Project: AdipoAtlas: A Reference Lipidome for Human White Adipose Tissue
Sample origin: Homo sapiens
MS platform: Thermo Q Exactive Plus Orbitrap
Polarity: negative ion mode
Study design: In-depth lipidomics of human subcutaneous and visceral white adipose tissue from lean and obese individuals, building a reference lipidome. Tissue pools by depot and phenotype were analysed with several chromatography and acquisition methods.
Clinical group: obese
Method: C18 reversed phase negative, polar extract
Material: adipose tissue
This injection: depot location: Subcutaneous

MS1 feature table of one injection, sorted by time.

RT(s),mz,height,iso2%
1101,777.613,1.2e5,12
1101,160.976,8.3e4,-
1101,810.527,7.3e4,16
1101,818.532,5.9e4,-
1102,629.480,6.6e4,-
1103,774.544,1.8e5,-
1104,569.534,7.4e4,-
1105,172.958,6.5e4,-
1105,159.975,4.1e4,-
1107,158.978,6.1e5,-
1107,655.496,2.1e5,10
1107,568.531,1.9e5,-
1107,160.976,9.7e4,-
1107,620.562,5.1e4,-
1107,116.921,3.6e4,-
1107,654.500,5.6e4,-
1110,239.060,8.8e4,-
1110,160.976,8.9e4,-
1110,165.041,3.3e4,-
1111,313.078,5.3e4,-
1111,789.611,1.1e5,-
1111,924.557,8.2e4,12
1111,584.518,7.3e4,23
1111,992.543,3.9e4,-
1112,788.581,1.1e6,11
1112,594.547,7.8e5,8
1112,857.611,2.9e5,-
1112,856.569,1.8e5,-
1112,830.553,1.7e5,13
1112,924.595,1.0e5,-
1112,992.582,4.7e4,-
1112,899.544,4.0e4,-
1113,762.565,1.1e6,-
1113,856.607,6.2e5,-
1113,160.976,7.9e4,-
1113,898.540,7.6e4,-
1113,790.616,4.8e4,-
1114,134.866,3.1e5,-
1114,819.595,7.4e4,-
1114,925.599,5.2e4,-
1114,1261.814,3.3e4,-
1115,763.569,4.7e5,-
1116,134.865,8.3e5,-
1117,160.976,8.0e4,-
1117,818.592,1.5e5,-
1117,764.571,1.2e5,-
1117,906.584,8.5e4,-
1118,838.596,5.2e5,13
1118,727.548,1.5e5,-
1118,768.554,1.2e5,-
1118,702.535,1.0e5,-
1118,974.571,3.8e4,-
1119,134.865,1.1e6,-
1120,674.513,4.5e4,-
1121,700.528,9.5e5,-
1121,726.544,3.1e5,-
1121,681.511,1.6e5,-
1121,768.516,1.4e5,-
1121,707.527,9.9e4,-
1121,836.503,5.3e4,-
1121,680.515,4.7e4,-
1124,134.865,9.5e5,-
1124,160.976,8.9e4,-
1124,682.515,8.1e4,-
1125,158.978,5.9e5,-
1125,818.532,4.6e5,13
1125,886.519,1.5e5,19
1125,816.612,1.2e5,-
1125,708.531,4.4e4,-
1125,808.503,3.9e4,-
1125,1022.494,3.5e4,-
1125,880.502,3.4e4,-
1125,777.563,1.1e5,-
1125,954.506,7.4e4,-
1127,776.560,1.9e5,-
1127,859.588,5.0e4,-
1127,1235.798,4.8e4,-
1127,790.597,5.4e5,16
1127,817.616,6.4e4,-
1130,662.573,7.0e4,-
1130,317.951,4.2e4,-
1130,858.584,1.0e5,-
1131,612.548,5.1e4,-
1131,926.572,5.0e4,-
1132,238.932,1.3e5,-
1132,600.513,9.1e4,38
1132,882.584,4.9e4,-
1132,240.929,3.9e4,-
1133,374.906,7.4e4,-
1133,440.889,4.4e4,-
1133,232.915,4.3e4,-
1134,514.893,1.2e5,-
1134,322.904,5.8e4,-
1134,134.865,1.0e6,-
1134,610.541,5.6e5,-
1134,378.918,3.5e5,-
1134,452.923,2.4e5,-
1134,362.941,1.7e5,-
1134,256.955,6.4e4,-
1134,510.881,3.4e4,-
1134,390.892,3.3e4,-
1135,384.935,3.4e5,-
1135,764.581,3.0e5,14
1135,814.597,2.6e5,-
1135,446.906,1.9e5,-
1135,840.613,1.3e5,-
1135,520.910,1.2e5,-
1135,306.919,1.2e5,-
1135,160.976,1.0e5,-
1135,832.569,6.7e4,-
1135,882.623,6.6e4,-
1135,588.898,6.6e4,-
1135,794.532,5.9e4,-
1135,442.894,5.1e4,-
1135,368.889,5.0e4,-
1135,430.928,4.1e4,-
1135,650.868,3.3e4,-
1136,582.881,7.2e4,-
1136,300.902,4.4e4,-
1136,627.532,4.2e4,-
1136,308.916,4.6e4,-
1136,508.876,3.8e4,-
1137,883.627,3.9e4,-
1139,626.528,5.5e4,-
1139,637.561,1.6e5,-
1139,688.588,1.2e5,14
1139,794.570,5.5e4,-
1141,134.865,7.8e5,-
1141,1059.622,5.8e4,-
1142,636.557,3.5e5,-
1142,923.647,3.1e5,19
1142,991.634,1.3e5,-
1142,640.552,3.6e4,-
1142,800.581,3.3e4,-
1142,795.635,4.0e4,-
1143,1060.625,3.6e4,-
1143,858.669,5.5e4,-
1143,845.631,3.7e4,-
1145,134.865,7.1e5,-
1145,748.528,6.5e4,-
1146,966.695,4.3e4,23
1146,1008.667,3.3e4,-
1147,722.513,1.7e5,12
1147,858.623,1.1e5,-
1147,940.680,1.0e5,19
1149,608.562,3.7e4,-
1150,871.615,2.3e5,-
1150,939.603,8.0e4,22
1150,852.657,4.3e4,-
1151,134.865,6.7e5,-
1151,770.571,4.0e4,-
1151,743.604,3.9e4,-
1152,609.556,3.4e4,-
1153,239.060,6.4e4,-
1153,313.078,5.2e4,-
1155,830.647,5.2e5,-
1155,806.592,4.5e5,12
1155,900.595,3.9e5,-
1155,968.582,1.4e5,18
1155,752.560,1.2e5,14
1155,822.579,4.5e4,-
1155,165.041,3.3e4,-
1156,134.865,7.0e5,-
1157,612.557,4.1e4,-
1158,829.644,1.0e6,-
1158,744.555,5.7e5,-
1158,901.598,1.9e5,7
1158,897.631,1.8e5,16
1158,874.579,7.5e4,-
1158,813.546,4.1e4,-
1158,801.629,3.9e4,-
1158,135.010,6.3e4,-
1159,831.650,1.4e5,-
1159,745.558,2.4e5,-
1159,812.542,8.8e4,-
1159,800.626,6.5e4,-
1160,880.529,3.4e4,-
1160,965.618,7.6e4,-
1162,134.865,7.4e5,-
1164,1036.569,6.1e4,-
1164,676.588,5.0e4,-
1164,826.641,4.0e4,-
1164,966.622,3.9e4,-
1165,104.021,4.0e4,-
1166,133.012,3.6e4,-
1166,160.976,1.2e5,-
1166,1033.606,3.3e4,-
1168,105.017,7.6e4,-
1170,624.557,1.1e5,-
1172,210.884,3.4e4,-
1173,625.561,4.0e4,-
1174,158.978,9.3e5,-
1175,778.576,1.7e5,14
1175,648.594,6.4e4,-
1175,737.594,3.4e4,-
1175,127.040,3.3e4,-
1175,709.543,1.4e5,-
1175,684.530,1.3e5,-
1175,293.176,8.2e4,-
1175,451.291,7.1e4,-
